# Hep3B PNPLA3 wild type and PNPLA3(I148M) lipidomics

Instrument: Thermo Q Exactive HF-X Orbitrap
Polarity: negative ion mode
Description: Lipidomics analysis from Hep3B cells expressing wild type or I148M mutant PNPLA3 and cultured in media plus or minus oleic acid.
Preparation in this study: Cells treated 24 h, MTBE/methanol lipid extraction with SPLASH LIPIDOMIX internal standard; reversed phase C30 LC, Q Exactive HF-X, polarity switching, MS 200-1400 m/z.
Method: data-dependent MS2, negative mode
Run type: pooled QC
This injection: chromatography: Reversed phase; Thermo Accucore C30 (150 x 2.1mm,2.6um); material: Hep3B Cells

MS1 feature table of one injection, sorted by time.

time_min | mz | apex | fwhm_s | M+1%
25.19 | 224.9132 | 3.3e4 | 42 | -
25.19 | 349.8672 | 3.1e4 | 4 | -
25.19 | 555.8378 | 3.0e4 | 6 | -
25.19 | 597.7212 | 2.9e4 | 4 | -
25.19 | 552.7228 | 2.9e4 | 2 | -
25.19 | 745.6472 | 2.6e4 | 3 | -
25.19 | 511.7917 | 2.5e4 | 4 | -
25.19 | 305.9177 | 2.4e4 | 9 | -
25.19 | 862.5749 | 2.4e4 | 3 | -
25.19 | 408.7882 | 2.3e4 | 3 | -
25.19 | 638.8345 | 2.2e4 | 10 | -
25.19 | 732.6386 | 2.2e4 | 3 | -
25.19 | 404.8460 | 2.1e4 | 4 | -
25.19 | 774.6492 | 2.0e4 | 2 | -
25.19 | 611.7172 | 2.0e4 | 4 | -
25.19 | 388.8743 | 1.9e4 | 4 | -
25.19 | 891.5781 | 1.9e4 | 3 | -
25.19 | 433.8712 | 1.8e4 | 4 | -
25.19 | 377.8616 | 1.7e4 | 4 | -
25.19 | 437.8140 | 1.7e4 | 2 | -
25.19 | 532.0196 | 1.6e4 | 2 | -
25.19 | 539.7867 | 1.5e4 | 7 | -
25.19 | 656.7148 | 1.5e4 | 4 | -
25.19 | 714.6487 | 1.4e4 | 3 | -
25.20 | 206.9721 | 4.8e4 | 4 | -
25.20 | 235.0846 | 2.9e4 | 6 | -
25.20 | 214.8788 | 2.6e4 | 2 | -
25.20 | 214.6319 | 2.5e4 | 1 | -
25.20 | 240.9265 | 2.1e4 | 4 | -
25.20 | 392.8695 | 1.7e4 | 4 | -
25.20 | 215.1286 | 1.7e4 | 2 | -
25.20 | 212.8951 | 1.6e4 | 7 | -
25.20 | 234.1578 | 1.5e4 | 5 | -
25.21 | 210.8838 | 3.6e4 | 57 | -
25.21 | 846.5770 | 1.7e4 | 2 | -
25.21 | 414.8899 | 2.3e4 | 29 | -
25.21 | 293.1760 | 1.8e4 | 10 | -
25.21 | 768.7930 | 1.5e4 | 6 | -
25.22 | 434.8721 | 5.0e4 | 14 | -
25.22 | 502.8597 | 4.5e4 | 13 | -
